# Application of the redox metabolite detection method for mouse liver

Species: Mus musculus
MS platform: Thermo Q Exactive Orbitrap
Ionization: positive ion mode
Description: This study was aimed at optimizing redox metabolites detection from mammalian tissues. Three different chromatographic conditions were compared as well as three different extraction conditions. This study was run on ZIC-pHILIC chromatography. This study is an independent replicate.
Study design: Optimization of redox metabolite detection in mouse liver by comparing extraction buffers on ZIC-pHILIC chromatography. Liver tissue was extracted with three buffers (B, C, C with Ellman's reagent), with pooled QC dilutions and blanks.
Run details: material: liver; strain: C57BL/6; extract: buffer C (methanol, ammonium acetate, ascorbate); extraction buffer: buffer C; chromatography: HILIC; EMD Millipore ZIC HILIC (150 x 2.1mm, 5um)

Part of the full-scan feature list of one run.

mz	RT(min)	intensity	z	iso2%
538.163	8.86	8.7e4	-	-
350.121	8.86	7.7e4	-	-
339.006	8.86	6.2e4	-	-
390.024	8.86	5.3e4	-	-
227.103	8.86	5.1e4	-	-
170.129	8.86	3.6e4	-	-
386.074	8.89	2.2e5	-	-
403.044	8.89	1.4e5	-	-
98.984	8.89	1.3e5	-	-
470.024	8.89	1.0e5	-	-
220.093	8.89	7.3e4	-	-
133.083	8.89	5.7e4	-	-
379.084	8.89	5.3e4	-	-
333.086	8.89	5.1e4	-	-
421.322	8.89	3.9e4	-	-
145.050	8.91	2.3e5	-	-
383.039	8.91	1.7e5	-	-
373.037	8.91	1.5e5	-	-
114.055	8.91	1.3e5	-	-
85.028	8.91	1.2e5	-	-
395.049	8.91	1.2e5	-	-
127.039	8.91	1.1e5	-	-
465.015	8.91	1.1e5	-	-
81.045	8.91	7.3e4	-	-
163.060	8.91	7.0e4	-	-
86.060	8.94	2.5e5	-	-
822.557	8.94	1.3e5	-	-
516.033	8.94	8.6e4	-	-
191.066	8.94	5.2e4	-	-
247.129	8.96	2.2e5	-	-
336.087	8.96	2.0e5	-	-
536.119	8.96	1.5e5	-	-
325.143	8.96	1.1e5	-	-
585.555	8.96	1.0e5	-	-
368.082	8.96	1.0e5	-	-
458.167	8.96	7.4e4	-	-
577.158	8.98	2.2e5	-	-
203.103	8.98	1.6e5	-	-
119.035	8.98	1.4e5	-	-
340.001	8.98	1.4e5	-	-
355.110	8.98	9.5e4	-	-
115.050	8.98	6.0e4	-	-
215.070	9.01	2.6e5	-	-
473.085	9.01	2.5e5	-	-
605.172	9.01	1.4e5	-	-
395.024	9.01	1.4e5	-	-
86.096	9.01	1.3e5	-	-
441.131	9.01	1.2e5	-	-
391.018	9.01	1.1e5	-	-
159.117	9.01	7.4e4	-	-
130.069	9.01	6.9e4	-	-
442.128	9.03	2.7e5	-	-
532.088	9.03	2.0e5	-	-
141.018	9.03	1.8e5	-	-
495.067	9.03	1.6e5	-	-
89.060	9.03	1.3e5	-	-
126.032	9.03	8.6e4	-	-
465.099	9.03	8.4e4	-	-
520.064	9.03	8.0e4	-	-
322.294	9.03	6.3e4	-	-
97.027	9.06	1.8e5	-	-
824.093	9.06	1.2e5	-	-
258.063	9.06	1.1e5	-	-
214.986	9.06	8.4e4	-	-
399.347	9.06	7.9e4	-	-
848.127	9.08	2.5e5	-	-
627.081	9.08	2.3e5	-	-
87.017	9.08	1.8e5	-	-
517.120	9.08	1.4e5	-	-
115.095	9.08	1.2e5	-	-
518.092	9.08	1.1e5	-	-
90.091	9.08	9.5e4	-	-
113.060	9.08	8.2e4	-	-
137.059	9.08	6.2e4	-	-
463.146	9.08	6.0e4	-	-
361.057	9.11	2.5e5	-	-
348.245	9.11	1.9e5	-	-
413.998	9.11	1.9e5	-	-
378.047	9.11	1.4e5	-	-
281.061	9.11	1.1e5	-	-
72.081	9.11	7.3e4	-	-
190.119	9.13	2.4e5	-	-
174.040	9.13	1.4e5	-	-
688.586	9.13	1.3e5	-	-
132.057	9.13	1.1e5	-	-
270.010	9.13	1.1e5	-	-
91.770	9.13	5.7e4	-	-
74.060	9.13	4.9e4	-	-
147.123	9.16	1.9e5	-	-
367.150	9.16	1.8e5	-	-
378.083	9.16	1.5e5	-	-
130.010	9.16	1.4e5	-	-
129.018	9.16	1.2e5	-	-
351.057	9.16	8.9e4	-	-
204.995	9.16	8.8e4	-	-
268.104	9.16	8.3e4	-	-
358.980	9.16	6.9e4	-	-
229.118	9.18	2.6e5	-	-
273.018	9.18	2.5e5	-	-
753.090	9.18	1.5e5	-	-
